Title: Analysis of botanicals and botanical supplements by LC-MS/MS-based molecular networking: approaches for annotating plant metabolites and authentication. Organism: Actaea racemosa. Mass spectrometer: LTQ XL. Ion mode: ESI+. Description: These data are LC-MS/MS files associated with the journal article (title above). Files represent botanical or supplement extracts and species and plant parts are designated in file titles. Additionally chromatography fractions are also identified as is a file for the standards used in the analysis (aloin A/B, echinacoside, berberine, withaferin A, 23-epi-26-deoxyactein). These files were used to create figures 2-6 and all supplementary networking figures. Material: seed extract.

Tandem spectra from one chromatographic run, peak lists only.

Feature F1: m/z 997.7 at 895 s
strong (>30%): 407.2 437.3 467.3 527.3 835.7 997.8
medium (5-30%): 365.3 408.0 438.3 509.4 528.3 836.7 923.8 967.9 979.8
weak (<5%): 924.9

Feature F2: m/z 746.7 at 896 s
strong (>30%): 728.6
medium (5-30%): 244.1 262.2 449.4 467.6 684.7 686.5 687.6 702.6 710.6
weak (<5%): 403.6

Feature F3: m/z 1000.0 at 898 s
strong (>30%): 467.2 468.3 527.4 528.4 529.5 837.8 981.8 999.8
medium (5-30%): 407.3 408.3 409.4 437.3 438.4 439.3 469.4 836.8 838.9 925.8

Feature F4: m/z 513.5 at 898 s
strong (>30%): 435.6 453.5 495.4 504.6
medium (5-30%): 381.5 399.5 417.4 433.3 435.0 451.5 452.9 455.3 469.4 474.6 477.4 482.8 483.6 513.6

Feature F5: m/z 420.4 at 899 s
strong (>30%): 376.7 389.7 397.8 398.6 402.2 411.2
medium (5-30%): 313.2 336.6 348.9 361.5 362.2 369.5 377.6 384.1 384.9 388.0 390.6 405.3

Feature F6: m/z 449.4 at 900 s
strong (>30%): 403.7 413.5 419.6 431.4 440.3
medium (5-30%): 287.1 359.4 375.3 377.4 379.2 393.4 403.0 406.0 410.5 418.8 420.4 421.3 426.8

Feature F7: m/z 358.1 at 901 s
strong (>30%): 262.1 266.6 335.0 349.0
medium (5-30%): 244.1 253.3 257.7 267.3 290.8 299.7 303.9 304.9 313.7 314.4 321.9 325.7 339.9 343.7

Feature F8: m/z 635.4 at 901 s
strong (>30%): 545.5 617.5
medium (5-30%): 395.4 413.4 449.5 467.4 485.6 599.6
weak (<5%): 377.3

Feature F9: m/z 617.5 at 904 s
strong (>30%): 377.5 449.3 467.6 599.6
medium (5-30%): 341.7 351.2 361.3 391.5 395.4 397.5 413.5 421.4 431.5 485.3 527.5 545.4 573.9 581.5

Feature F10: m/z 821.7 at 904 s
strong (>30%): 777.8 803.6
medium (5-30%): 585.6 659.7 759.6 761.4 763.7 785.6
weak (<5%): 717.5

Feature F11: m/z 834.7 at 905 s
strong (>30%): 816.7
medium (5-30%): 756.8 774.8

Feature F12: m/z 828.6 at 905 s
strong (>30%): 696.7 768.6
medium (5-30%): 532.6 550.7 678.6 706.7 750.7 810.6
weak (<5%): 724.7 784.7

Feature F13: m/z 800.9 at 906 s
strong (>30%): 685.6 740.8 756.5 782.6
medium (5-30%): 384.5 625.6 639.8 662.6 683.6 686.8 704.9 719.9 731.6 742.7 757.6 768.6 773.4 783.5

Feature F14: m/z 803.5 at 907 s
strong (>30%): 585.6 759.6 785.6
medium (5-30%): 567.5 623.6 641.5 681.5 699.7 700.5 717.4 725.6 731.5 741.7 743.7 767.6 803.6
weak (<5%): 671.5

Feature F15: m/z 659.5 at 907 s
strong (>30%): 509.5 543.5 599.6 623.6 641.7
medium (5-30%): 413.4 449.4 467.4 491.5 527.6 571.5 581.4 601.6 615.6 644.6 650.3
weak (<5%): 397.2 493.7

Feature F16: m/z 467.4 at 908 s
strong (>30%): 431.4 449.4
medium (5-30%): 317.3 335.4 359.4 363.4 377.4 393.3 395.5 403.6 405.5 413.3 421.5 423.5 437.7 439.5 458.3
weak (<5%): 444.3

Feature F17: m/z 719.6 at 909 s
strong (>30%): 659.6 701.5
medium (5-30%): 641.6 661.6
weak (<5%): 587.6 601.6

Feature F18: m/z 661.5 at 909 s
strong (>30%): 601.6
medium (5-30%): 415.5 433.5 451.6 493.5 511.4 529.6 583.7 625.5 643.6
weak (<5%): 475.4 617.7 629.4

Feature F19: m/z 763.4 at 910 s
strong (>30%): 719.7 744.6 745.7
medium (5-30%): 449.6 467.6 509.4 527.6 544.7 601.5 659.6 700.8 701.6 702.7 703.6 705.6 718.6
weak (<5%): 545.5 717.6

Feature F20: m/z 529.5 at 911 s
strong (>30%): 451.4 469.4 511.4
medium (5-30%): 397.4 415.5 433.4 493.5
weak (<5%): 379.2 487.7 520.0

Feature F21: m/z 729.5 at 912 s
strong (>30%): 433.5 669.6 711.6
medium (5-30%): 379.4 415.5 451.4 493.4 511.4 651.5 685.7 729.5
weak (<5%): 397.6 631.7 671.7 714.6

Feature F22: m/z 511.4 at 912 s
strong (>30%): 433.4 451.4 493.5
medium (5-30%): 285.3 361.4 379.5 397.5 405.5 415.5 475.5
weak (<5%): 265.3 267.3 393.5 423.5 481.3 483.3

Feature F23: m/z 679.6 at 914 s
strong (>30%): 451.5 583.6 601.5 661.6
medium (5-30%): 397.4 415.6 433.5 469.3 547.4 565.5 619.7 621.5 660.9
weak (<5%): 313.3 377.4 517.4

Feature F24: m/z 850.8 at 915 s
strong (>30%): 832.7
medium (5-30%): 433.4 632.6 772.7 788.7 790.8 806.7 814.7
weak (<5%): 746.8

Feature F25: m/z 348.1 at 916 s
strong (>30%): 244.1 262.1 334.1 339.0
medium (5-30%): 130.0 157.0 174.7 175.6 270.9 290.0 304.6 310.8 311.8 319.5 324.7 325.6 326.7 330.0

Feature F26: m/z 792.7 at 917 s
strong (>30%): 435.5 774.0 774.7
medium (5-30%): 244.2 262.1 381.3 399.5 417.5 434.8 453.3 471.5 513.4 713.7 731.6 732.6 748.7 756.7
weak (<5%): 714.7

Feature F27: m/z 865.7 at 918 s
strong (>30%): 805.7
medium (5-30%): 625.6 685.6 806.7 847.8

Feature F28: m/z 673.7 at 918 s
strong (>30%): 655.6 658.6
medium (5-30%): 597.6 611.6 612.5 615.6 625.5 629.6 640.5 641.7 643.4 656.7 659.6
weak (<5%): 491.5 509.6 644.6

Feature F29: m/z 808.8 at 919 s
strong (>30%): 772.7 790.6
medium (5-30%): 381.5 433.5 435.7 628.6 688.6 704.7 730.7 746.9 748.6 764.7
weak (<5%): 262.2 750.6 770.6 808.7

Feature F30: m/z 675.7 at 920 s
strong (>30%): 617.6 657.6
medium (5-30%): 559.5 569.4 599.5 601.6 642.5 645.6 658.5 660.5 675.6
weak (<5%): 560.5 627.5 631.5
